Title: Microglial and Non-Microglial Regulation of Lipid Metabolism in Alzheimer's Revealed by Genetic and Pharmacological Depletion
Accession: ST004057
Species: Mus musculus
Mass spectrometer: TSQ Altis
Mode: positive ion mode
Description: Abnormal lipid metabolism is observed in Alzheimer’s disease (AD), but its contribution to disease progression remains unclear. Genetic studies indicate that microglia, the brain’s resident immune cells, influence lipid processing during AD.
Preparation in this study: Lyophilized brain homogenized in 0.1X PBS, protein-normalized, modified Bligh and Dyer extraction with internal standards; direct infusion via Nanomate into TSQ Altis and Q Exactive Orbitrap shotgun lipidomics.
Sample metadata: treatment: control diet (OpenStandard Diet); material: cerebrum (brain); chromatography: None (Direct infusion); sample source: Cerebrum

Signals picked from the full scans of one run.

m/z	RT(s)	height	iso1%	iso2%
559.2	3	1.5e5	-	-
660.7	4	7.5e4	-	-
798.9	4	5.9e4	-	-
746.7	4	4.8e4	-	-
563.6	5	4.5e5	39	-
526.5	6	1.5e5	-	-
716.8	6	9.6e4	-	-
654.0	7	1.2e5	-	-
718.8	7	8.8e4	-	-
543.6	7	4.4e5	-	-
752.6	7	6.2e4	-	-
573.0	8	5.5e5	-	-
486.1	8	1.7e5	-	-
701.6	8	7.3e4	-	-
650.6	8	6.0e4	-	-
744.6	8	5.2e4	-	-
667.4	9	1.2e5	-	-
778.8	9	3.7e4	-	-
524.0	10	1.6e5	-	-
641.7	10	1.5e5	-	-
746.0	10	7.2e4	-	-
741.8	10	4.5e4	-	-
572.6	11	3.8e5	-	-
500.3	11	2.9e5	-	-
518.6	11	1.7e5	-	-
635.9	12	1.1e5	-	-
711.0	12	5.0e4	-	-
769.0	12	3.9e4	-	-
619.0	13	6.3e5	-	-
566.1	13	8.4e4	-	-
778.0	13	4.8e4	-	-
766.8	13	2.2e4	-	-
639.7	14	9.6e4	-	-
728.6	15	7.0e4	-	-
716.5	15	6.6e4	-	-
724.0	15	5.0e4	-	-
